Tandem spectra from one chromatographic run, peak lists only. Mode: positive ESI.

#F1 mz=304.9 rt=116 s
#|m/z|Intensity
1|263.9|100
2|245.9|82
3|230.9|55
4|274.9|53
5|250.4|52
6|162.9|49
7|193.4|48
8|237.9|47
9|202.0|46
10|261.4|44
11|236.9|43
12|215.9|43
13|229.9|43
14|183.0|42
15|165.0|41
16|192.5|41
17|221.4|41
18|251.9|41
19|258.9|41
20|268.9|41
21|200.9|40
22|209.9|40

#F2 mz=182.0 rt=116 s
#|m/z|Intensity
1|134.0|100
2|134.9|48
3|143.0|41
4|107.0|39
5|116.9|37
6|116.0|35
7|124.1|35
8|153.0|32
9|89.0|25
10|141.0|25
11|98.0|23
12|105.0|23
13|164.0|23
14|98.0|22
15|177.0|22
16|113.0|21
17|121.9|21
18|114.0|21
19|122.9|21
20|96.0|20
21|125.0|20
22|128.9|20

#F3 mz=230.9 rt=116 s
#|m/z|Intensity
1|208.4|100
2|200.9|72
3|211.0|70
4|194.9|69
5|173.9|60
6|144.9|59
7|187.9|57
8|158.9|57
9|224.4|56
10|194.0|55
11|173.5|53
12|191.9|53
13|163.9|50
14|197.0|50
15|153.0|50
16|189.0|50
17|208.4|50
18|116.9|49
19|199.9|49
20|102.0|48
21|136.9|48
22|182.9|48

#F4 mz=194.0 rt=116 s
#|m/z|Intensity
1|116.9|100
2|153.0|80
3|136.9|56
4|134.9|55
5|141.0|52
6|134.0|48
7|155.0|45
8|177.0|45
9|119.0|39
10|119.4|39
11|135.9|38
12|159.0|38
13|160.9|38
14|124.0|38
15|175.0|36
16|171.0|35
17|178.9|34
18|120.9|23
19|168.9|22
20|151.9|19

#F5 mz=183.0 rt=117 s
#|m/z|Intensity
1|134.0|100
2|107.0|60
3|101.9|50
4|116.0|45
5|125.0|44
6|143.0|42
7|89.0|41
8|157.0|38
9|153.0|34
10|127.0|33
11|175.0|30
12|155.0|23
13|173.0|23
14|129.0|22
15|89.5|21
16|136.5|21
17|136.9|21
18|164.0|21
19|159.0|19
20|100.9|19
21|130.9|19
22|135.0|19

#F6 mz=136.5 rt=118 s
#|m/z|Intensity
1|134.0|100
2|116.9|77
3|89.0|76
4|134.9|57
5|116.0|48
6|125.0|48
7|125.5|47
8|98.0|47
9|135.0|32
10|109.1|29
11|134.5|29
12|107.5|27
13|107.0|26
14|109.0|24
15|116.5|23
16|136.1|22
17|111.0|21
18|118.9|19
19|121.1|17
20|104.9|14
21|136.1|7
22|136.4|4

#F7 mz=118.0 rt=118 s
#|m/z|Intensity
1|83.0|100
2|114.0|88
3|98.0|74
4|101.9|70
5|117.9|70
6|83.0|51

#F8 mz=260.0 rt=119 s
#|m/z|Intensity
1|236.9|100
2|134.0|70
3|194.9|65
4|200.9|58
5|116.0|46
6|255.0|46
7|165.0|41
8|218.9|40
9|247.9|37
10|234.9|35
11|126.0|31
12|238.9|30
13|143.0|28
14|98.0|27
15|116.5|27
16|107.0|26
17|213.9|26
18|216.9|26
19|155.9|25
20|195.0|25
21|196.9|24
22|214.9|24

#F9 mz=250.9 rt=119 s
#|m/z|Intensity
1|234.9|100
2|198.9|61
3|153.0|53
4|201.0|48
5|140.9|46
6|209.9|40
7|206.4|37
8|178.9|37
9|212.9|37
10|138.0|36
11|146.9|36
12|154.0|35
13|248.4|35
14|212.9|35
15|165.5|33
16|216.9|32
17|173.4|32
18|181.4|31
19|202.5|31
20|192.9|30
21|202.0|30
22|149.0|29

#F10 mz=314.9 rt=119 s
#|m/z|Intensity
1|260.9|100
2|294.9|89
3|142.9|45
4|314.9|44
5|251.4|43
6|134.9|43
7|234.9|43
8|299.9|42
9|257.6|41
10|296.9|39
11|240.4|38
12|272.4|38
13|239.9|37
14|210.9|36
15|245.9|35
16|261.5|35
17|272.9|35
18|242.9|34
19|235.9|34
20|137.0|33
21|184.0|33
22|271.4|33

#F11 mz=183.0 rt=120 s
#|m/z|Intensity
1|134.0|100
2|116.9|51
3|116.0|49
4|107.0|48
5|117.0|40
6|98.0|38
7|139.0|35
8|143.0|34
9|125.0|34
10|134.9|30
11|124.1|25
12|154.5|25
13|118.9|24
14|159.0|24
15|107.5|22
16|120.9|21
17|162.0|21
18|117.9|20
19|121.0|20
20|177.0|20
21|180.0|19
22|176.9|18

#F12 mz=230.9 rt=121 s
#|m/z|Intensity
1|125.0|100
2|178.9|57
3|134.9|53
4|182.9|51
5|219.1|49
6|153.0|48
7|147.4|46
8|151.9|44
9|164.0|40
10|144.9|40
11|208.4|40
12|164.9|39
13|121.0|38
14|168.9|38
15|194.9|38
16|150.9|36
17|98.0|36
18|125.9|36
19|140.9|36
20|176.9|35
21|112.9|34
22|160.9|33

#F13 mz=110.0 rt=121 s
#|m/z|Intensity
1|99.5|100
2|102.0|94
3|99.0|81
4|96.0|12

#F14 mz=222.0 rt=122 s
#|m/z|Intensity
1|134.9|100
2|153.0|79
3|202.0|58
4|116.9|53
5|171.5|48
6|133.0|45
7|195.9|42
8|137.0|36
9|172.0|36
10|182.9|36
11|199.0|36
12|200.9|36
13|152.1|36
14|98.0|35
15|115.0|35
16|147.0|35
17|165.9|35
18|118.9|34
19|119.0|34
20|169.0|34
21|190.5|34
22|102.0|33

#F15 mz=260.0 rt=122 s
#|m/z|Intensity
1|116.0|100
2|198.9|60
3|134.0|57
4|143.0|53
5|224.9|47
6|236.9|46
7|173.9|44
8|134.5|38
9|234.9|38
10|89.4|36
11|107.0|35
12|192.9|34
13|189.0|34
14|182.0|33
15|199.4|32
16|120.9|32
17|125.0|32
18|200.9|32
19|134.9|31
20|173.0|31
21|184.9|31
22|135.5|30

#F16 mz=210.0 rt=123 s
#|m/z|Intensity
1|134.0|100
2|122.9|92
3|177.0|89
4|141.0|84
5|143.0|76
6|175.0|72
7|164.0|70
8|107.0|66
9|125.0|64
10|168.9|56
11|171.0|48
12|117.0|46
13|173.0|46
14|146.5|45
15|164.5|42
16|116.9|41
17|171.5|40
18|136.9|40
19|139.0|39
20|178.9|39
21|193.5|37
22|98.1|35

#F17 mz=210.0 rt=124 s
#|m/z|Intensity
1|134.0|100
2|125.0|45
3|143.5|43
4|134.9|42
5|116.0|42
6|143.0|41
7|177.0|39
8|88.9|34
9|123.0|33
10|159.0|31
11|194.9|24
12|107.0|22
13|164.0|21
14|142.0|18
15|173.0|16
16|135.0|16
17|137.9|15
18|184.9|15
19|174.0|15
20|162.0|14
21|98.0|14
22|186.9|14

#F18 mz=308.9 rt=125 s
#|m/z|Intensity
1|224.9|100
2|269.9|72
3|236.9|67
4|213.4|64
5|230.9|61
6|242.9|61
7|240.2|60
8|261.8|60
9|270.9|58
10|223.0|55
11|202.9|55
12|261.4|54
13|187.4|53
14|245.9|53
15|251.9|53
16|261.9|52
17|225.4|50
18|215.9|50
19|232.9|50
20|264.9|50
21|284.3|50
22|231.4|49

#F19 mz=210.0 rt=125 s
#|m/z|Intensity
1|143.0|100
2|107.0|94
3|134.0|94
4|159.0|66
5|116.9|58
6|125.0|56
7|177.0|40
8|116.0|38
9|118.9|34
10|122.9|34
11|98.0|33
12|153.0|33
13|134.9|29
14|175.0|28
15|141.0|22
16|134.5|21
17|141.0|21
18|173.0|20
19|145.4|20
20|146.9|20
21|172.0|20
22|209.9|20

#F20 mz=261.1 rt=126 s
#|m/z|Intensity
1|134.0|100
2|236.9|83
3|143.0|65
4|200.9|43
5|173.0|40
6|125.0|39
7|199.9|39
8|98.0|34
9|227.9|33
10|154.9|32
11|212.9|32
12|229.9|32
13|218.9|31
14|235.0|31
15|202.9|31
16|202.9|30
17|248.9|30
18|253.0|30
19|152.9|29
20|155.0|29
21|206.9|29
22|134.5|29

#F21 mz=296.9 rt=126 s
#|m/z|Intensity
1|230.9|100
2|278.9|88
3|232.9|81
4|234.9|75
5|296.9|71
6|270.4|65
7|269.9|63
8|232.4|57
9|221.9|56
10|233.0|55
11|249.0|55
12|162.0|53
13|204.9|52
14|194.1|52
15|260.9|52
16|134.9|49
17|265.1|49
18|275.9|49
19|231.9|48
20|110.1|47
21|190.4|47
22|194.9|47

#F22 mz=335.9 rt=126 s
#|m/z|Intensity
1|276.4|100
2|230.9|90
3|289.9|85
4|240.9|77
5|294.9|74
6|271.9|67
7|288.9|66
8|312.9|66
9|286.1|64
10|270.4|61
11|330.4|60
12|123.1|59
13|134.9|59
14|268.9|58
15|276.9|58
16|284.4|57
17|215.9|56
18|275.9|56
19|144.0|55
20|290.9|55
21|167.1|53
22|232.9|53

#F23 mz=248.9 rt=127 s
#|m/z|Intensity
1|200.9|100
2|191.9|66
3|173.0|61
4|153.0|53
5|158.9|50
6|208.4|48
7|136.9|43
8|201.4|39
9|165.0|38
10|197.3|35
11|248.9|35
12|149.9|34
13|155.9|34
14|146.9|33
15|194.2|33
16|223.4|33
17|230.9|32
18|195.9|32
19|201.4|32
20|221.9|32
21|164.0|30
22|181.4|30

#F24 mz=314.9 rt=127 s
#|m/z|Intensity
1|212.9|100
2|278.9|85
3|276.9|59
4|210.9|58
5|263.9|45
6|245.9|45
7|239.9|44
8|275.9|44
9|234.9|43
10|274.9|43
11|202.0|42
12|268.9|42
13|121.1|39
14|236.4|39
15|260.9|39
16|199.9|38
17|264.9|38
18|132.0|36
19|230.9|36
20|302.9|36
21|183.0|36
22|186.9|36

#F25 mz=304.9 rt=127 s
#|m/z|Intensity
1|245.9|100
2|227.9|91
3|263.9|89
4|194.9|64
5|212.9|62
6|248.9|51
7|282.9|49
8|270.9|48
9|269.9|47
10|222.9|46
11|236.5|43
12|251.9|43
13|216.9|42
14|186.0|41
15|188.9|40
16|206.9|40
17|232.4|39
18|185.9|38
19|212.4|38
20|210.9|37
21|300.4|36
22|237.0|35

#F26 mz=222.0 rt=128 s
#|m/z|Intensity
1|116.9|100
2|134.9|41
3|153.0|34
4|140.5|26
5|122.9|24
6|199.0|24
7|96.9|23
8|161.0|23
9|139.1|23
10|194.9|22
11|98.0|21
12|171.0|21
13|188.9|21
14|195.4|21
15|177.0|20
16|136.9|20
17|202.0|19
18|168.9|18
19|182.9|18
20|114.0|17
21|140.6|17
22|199.9|17

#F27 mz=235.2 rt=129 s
#|m/z|Intensity
1|200.9|100
2|218.9|79
3|234.9|78
4|198.9|45
5|182.9|44
6|210.9|38
7|102.0|36
8|191.9|36
9|192.9|34
10|183.9|30
11|221.9|29
12|201.9|28
13|159.0|28
14|147.9|27
15|178.9|27
16|107.5|27
17|161.9|26
18|195.9|26
19|196.4|26
20|178.9|25
21|222.9|25
22|141.0|24

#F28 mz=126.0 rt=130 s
#|m/z|Intensity
1|117.9|100
2|118.9|97
3|120.9|86
4|107.0|75
5|121.9|74
6|122.9|72
7|116.0|68
8|116.9|61
9|121.0|8

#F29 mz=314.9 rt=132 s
#|m/z|Intensity
1|296.9|100
2|230.9|86
3|258.9|81
4|294.9|65
5|158.9|64
6|260.9|61
7|278.9|48
8|290.9|40
9|279.9|38
10|242.9|38
11|263.5|37
12|233.9|36
13|243.9|35
14|291.9|33
15|222.9|33
16|239.9|33
17|271.9|32
18|280.4|32
19|186.9|32
20|242.1|32
21|156.9|31
22|217.4|31

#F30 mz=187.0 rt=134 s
#|m/z|Intensity
1|177.0|100
2|141.0|87
3|159.0|64
4|155.5|61
5|126.0|60
6|99.0|50
7|138.4|49
8|107.0|49
9|122.9|48
10|144.0|47
11|134.5|45
12|142.6|45
13|118.1|44
14|134.0|44
15|143.5|44
16|89.0|43
17|178.0|43
18|144.0|42
19|174.4|42
20|128.0|41
21|157.0|41
22|164.5|41

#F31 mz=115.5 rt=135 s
#|m/z|Intensity
1|97.9|100
2|111.0|70

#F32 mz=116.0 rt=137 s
#|m/z|Intensity
1|98.0|100
2|107.5|81
3|98.0|79
4|116.0|67
5|115.9|63
6|111.0|55

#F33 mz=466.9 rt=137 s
#|m/z|Intensity
1|389.9|100
2|352.9|95
3|292.9|89
4|370.9|86
5|314.9|70
6|350.9|69
7|334.9|61
8|368.9|59
9|338.9|51
10|348.4|50
11|348.8|49
12|377.9|46
13|405.8|46
14|332.9|45
15|404.9|45
16|320.9|45
17|214.9|44
18|322.9|44
19|331.7|44
20|336.9|44
21|351.4|43
22|329.9|41

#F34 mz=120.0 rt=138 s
#|m/z|Intensity
1|119.9|100
2|116.9|54
3|82.2|11

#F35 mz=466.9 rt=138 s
#|m/z|Intensity
1|352.9|100
2|292.9|81
3|368.9|75
4|370.9|73
5|334.9|59
6|274.9|54
7|353.4|53
8|282.8|49
9|358.2|48
10|316.9|48
11|321.4|47
12|273.9|46
13|366.9|46
14|448.9|46
15|314.9|45
16|320.9|45
17|347.9|44
18|322.9|43
19|363.8|42
20|296.9|42
21|353.9|41
22|395.0|41

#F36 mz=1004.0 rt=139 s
#|m/z|Intensity
1|944.0|100
2|945.0|22
3|942.8|19
4|811.2|18
5|675.7|17
6|857.6|17
7|810.3|15
8|898.7|14
9|944.2|13
10|803.7|12
11|972.8|9
12|946.0|8
13|735.2|8
14|943.8|8
15|735.1|7
16|890.7|6
17|947.1|6
18|947.7|6
19|946.8|5
20|950.8|5
21|951.1|3

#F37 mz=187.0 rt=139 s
#|m/z|Intensity
1|159.0|100
2|141.0|79
3|143.5|77
4|134.0|74
5|134.9|72
6|119.0|60
7|175.0|54
8|117.0|52
9|134.5|52
10|98.0|50
11|126.0|50
12|98.0|49
13|127.5|49
14|129.1|47
15|138.9|47
16|155.5|47
17|136.0|46
18|89.0|45
19|98.0|45
20|126.0|45
21|126.5|45
22|164.0|45

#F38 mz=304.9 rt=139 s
#|m/z|Intensity
1|260.9|100
2|248.9|77
3|216.9|66
4|226.9|62
5|263.9|55
6|237.9|49
7|227.9|45
8|250.9|43
9|199.9|42
10|255.0|40
11|168.0|36
12|258.0|36
13|264.9|36
14|269.9|36
15|235.9|36
16|299.0|36
17|201.9|35
18|221.9|34
19|222.9|34
20|254.9|33
21|176.9|33
22|249.9|33

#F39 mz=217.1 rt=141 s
#|m/z|Intensity
1|144.1|100
2|134.9|52
3|175.0|42
4|139.0|38
5|144.0|38
6|201.4|38
7|139.9|37
8|141.0|36
9|115.1|36
10|119.0|34
11|143.9|33
12|151.0|33
13|187.9|33
14|129.1|32
15|101.9|32
16|117.1|32
17|136.9|31
18|155.1|31
19|168.9|31
20|124.0|31
21|128.9|31
22|180.0|31

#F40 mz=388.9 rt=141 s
#|m/z|Intensity
1|293.9|100
2|294.9|82
3|354.9|77
4|284.9|72
5|333.9|72
6|290.9|70
7|296.9|69
8|254.9|68
9|268.8|67
10|306.3|67
11|299.9|66
12|134.9|66
13|240.9|66
14|333.5|63
15|258.9|62
16|295.2|62
17|302.9|61
18|306.9|60
19|334.9|60
20|306.5|58
21|271.4|55
22|282.2|55

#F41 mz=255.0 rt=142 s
#|m/z|Intensity
1|236.9|100
2|235.0|81
3|253.0|64
4|198.9|64
5|218.9|51
6|199.9|45
7|200.9|41
8|216.9|37
9|185.9|34
10|206.4|34
11|239.9|31
12|143.0|30
13|188.4|30
14|230.9|30
15|101.9|29
16|195.9|28
17|189.5|28
18|232.9|27
19|102.0|25
20|168.9|25
21|211.9|25
22|240.9|25

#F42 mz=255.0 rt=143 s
#|m/z|Intensity
1|198.9|100
2|216.9|67
3|255.0|41
4|200.9|37
5|252.9|33
6|201.9|26
7|185.9|25
8|199.9|25
9|236.9|24
10|222.9|22
11|183.9|21
12|165.9|20
13|221.9|20
14|231.9|20
15|147.9|20
16|177.4|20
17|214.4|19
18|146.5|18
19|184.0|18
20|190.9|18
21|230.9|18
22|175.0|17

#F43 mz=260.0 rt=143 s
#|m/z|Intensity
1|212.9|100
2|98.0|74
3|134.0|74
4|236.9|58
5|134.9|42
6|193.5|42
7|243.9|41
8|108.0|40
9|222.9|40
10|164.0|39
11|143.0|37
12|155.0|37
13|218.9|37
14|196.9|36
15|199.4|35
16|198.9|35
17|125.0|34
18|241.0|34
19|101.9|34
20|201.9|34
21|180.4|33
22|230.9|33

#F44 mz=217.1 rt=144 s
#|m/z|Intensity
1|144.1|100
2|143.1|33
3|145.1|32
4|141.0|25
5|150.0|21
6|191.9|21
7|175.0|20
8|147.4|20
9|171.0|19
10|201.4|19
11|85.3|19
12|157.0|19
13|164.9|19
14|134.9|18
15|103.1|18
16|201.0|18
17|102.0|17
18|116.9|17
19|202.9|17
20|131.1|15
21|177.0|15
22|153.0|15

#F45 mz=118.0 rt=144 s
#|m/z|Intensity
1|108.0|100
2|101.0|98
3|102.0|81
4|115.9|68
5|117.9|42

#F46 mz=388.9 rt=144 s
#|m/z|Intensity
1|269.9|100
2|310.9|62
3|354.9|53
4|261.9|47
5|296.9|47
6|297.1|46
7|299.9|46
8|319.4|45
9|272.8|44
10|330.4|44
11|336.9|44
12|243.9|43
13|256.9|43
14|283.8|43
15|312.9|43
16|314.9|43
17|149.0|42
18|248.1|42
19|290.9|42
20|293.4|42
21|320.9|42
22|282.9|42

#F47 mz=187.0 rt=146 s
#|m/z|Intensity
1|134.9|100
2|136.0|97
3|116.9|77
4|145.0|71
5|141.0|69
6|145.0|68
7|118.0|68
8|143.0|65
9|144.5|64
10|152.9|63
11|125.5|62
12|107.1|61
13|146.9|60
14|107.0|59
15|156.0|59
16|116.0|58
17|149.0|57
18|98.5|56
19|128.4|56
20|142.0|54
21|162.0|54
22|177.0|53

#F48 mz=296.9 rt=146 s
#|m/z|Intensity
1|296.9|100
2|136.1|60
3|278.9|55
4|206.4|52
5|146.0|51
6|269.4|50
7|193.9|49
8|183.9|48
9|269.9|48
10|186.4|47
11|211.1|47
12|243.9|47
13|174.9|45
14|236.9|45
15|242.9|45
16|164.5|43
17|185.9|43
18|181.1|43
19|261.4|43
20|180.9|42
21|102.0|40
22|194.9|40

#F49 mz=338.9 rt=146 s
#|m/z|Intensity
1|290.9|100
2|299.9|85
3|296.0|51
4|330.9|49
5|153.1|47
6|320.4|47
7|308.9|47
8|261.9|43
9|269.9|43
10|278.9|43
11|294.9|43
12|157.1|42
13|229.9|42
14|261.4|42
15|300.0|42
16|296.6|41
17|215.9|40
18|256.9|40
19|264.9|40
20|291.9|40
21|155.1|40
22|291.5|40

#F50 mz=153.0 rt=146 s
#|m/z|Intensity
1|116.9|100
2|134.9|72
3|153.0|31
4|108.0|18
5|108.6|14
6|143.5|14
7|120.9|14
8|135.0|14
9|118.9|13
10|136.1|12
11|138.9|12
12|135.9|10
13|144.0|9

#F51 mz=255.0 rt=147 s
#|m/z|Intensity
1|235.0|100
2|198.9|96
3|236.9|87
4|158.9|84
5|255.0|62
6|183.9|52
7|253.0|50
8|201.9|45
9|209.0|41
10|169.0|38
11|205.9|35
12|99.0|34
13|162.0|34
14|222.9|34
15|102.0|33
16|181.4|33
17|149.9|31
18|217.9|31
19|240.4|31
20|176.9|30
21|239.0|30
22|112.9|30

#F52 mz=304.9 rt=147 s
#|m/z|Intensity
1|245.9|100
2|237.9|76
3|263.9|75
4|180.9|58
5|236.4|47
6|246.9|47
7|194.9|44
8|260.9|42
9|252.9|42
10|242.9|40
11|251.9|40
12|291.9|39
13|176.9|38
14|230.9|38
15|177.9|37
16|236.9|37
17|262.9|37
18|182.9|35
19|201.9|35
20|269.9|35
21|134.9|35
22|158.9|34

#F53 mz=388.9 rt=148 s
#|m/z|Intensity
1|290.9|100
2|274.9|96
3|352.9|77
4|354.9|68
5|231.4|66
6|263.9|64
7|244.4|63
8|149.0|62
9|311.9|62
10|267.9|62
11|300.9|62
12|174.0|61
13|244.9|61
14|334.9|61
15|347.9|61
16|98.5|60
17|283.9|59
18|197.1|57
19|201.0|57
20|245.9|57
21|316.9|56
22|198.0|55

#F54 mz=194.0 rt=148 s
#|m/z|Intensity
1|134.9|100
2|175.0|57
3|175.0|39
4|160.9|36
5|128.0|35
6|132.9|35
7|154.9|35
8|157.0|30
9|171.0|30
10|184.0|30
11|164.0|30
12|139.0|29
13|116.9|29
14|172.0|28
15|188.9|27
16|162.9|25
17|144.5|25
18|177.0|24
19|178.0|24
20|159.0|23
21|161.1|22
22|153.0|22

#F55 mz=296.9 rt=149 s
#|m/z|Intensity
1|234.9|100
2|296.9|98
3|164.9|58
4|251.9|56
5|136.1|55
6|273.9|55
7|214.9|54
8|221.9|52
9|248.9|51
10|203.9|50
11|224.9|50
12|184.9|49
13|213.4|49
14|257.3|49
15|270.9|49
16|225.4|48
17|260.9|47
18|267.0|47
19|205.4|47
20|257.9|47
21|258.9|47
22|191.2|45

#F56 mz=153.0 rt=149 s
#|m/z|Intensity
1|116.9|100
2|134.9|63
3|153.0|39
4|118.9|29
5|125.0|29
6|109.1|27
7|136.1|27
8|107.1|26
9|117.9|24
10|121.1|23
11|151.1|23
12|122.1|20
13|135.1|18
14|145.9|12
15|126.7|5

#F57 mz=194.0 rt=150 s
#|m/z|Intensity
1|134.9|100
2|157.0|72
3|136.9|64
4|110.0|61
5|116.9|61
6|122.0|60
7|142.0|59
8|181.4|57
9|144.0|56
10|159.0|55
11|141.0|54
12|172.9|54
13|150.9|53
14|122.9|52
15|175.0|46
16|186.9|46
17|124.0|43
18|135.9|43
19|177.0|42
20|153.0|38
21|64.4|31
22|117.9|29

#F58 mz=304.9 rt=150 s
#|m/z|Intensity
1|263.9|100
2|245.9|88
3|227.9|69
4|156.9|42
5|242.9|42
6|99.0|41
7|168.9|40
8|250.9|40
9|278.9|40
10|158.9|39
11|208.4|39
12|214.6|39
13|276.9|39
14|257.9|38
15|267.9|38
16|153.0|37
17|212.9|37
18|197.9|36
19|231.9|36
20|238.9|36
21|251.9|36
22|252.9|36

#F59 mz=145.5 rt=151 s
#|m/z|Intensity
1|116.0|100
2|116.9|96
3|107.0|95
4|125.0|94
5|134.0|89
6|143.0|86
7|139.0|85
8|98.0|70
9|107.5|58
10|106.0|48
11|134.9|44
12|122.0|41
13|126.0|39
14|137.0|39
15|127.0|36
16|116.0|36
17|134.5|35
18|135.0|34
19|143.5|33
20|108.0|31
21|116.4|30
22|105.0|29

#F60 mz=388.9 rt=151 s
#|m/z|Intensity
1|370.9|100
2|291.4|87
3|274.9|74
4|292.9|71
5|354.9|66
6|312.9|59
7|331.9|55
8|269.9|53
9|279.9|53
10|270.9|49
11|352.9|47
12|149.0|46
13|270.4|46
14|322.4|46
15|273.9|45
16|303.4|45
17|275.3|44
18|204.4|43
19|271.4|42
20|195.4|42
21|291.9|42
22|297.9|42

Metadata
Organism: Homo sapiens
MS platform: maXis
Preparation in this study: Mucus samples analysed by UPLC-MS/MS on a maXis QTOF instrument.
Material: sinus mucus
Project: CF sinusitis samples
Tags: cystic fibrosis, sinusitis, sputum
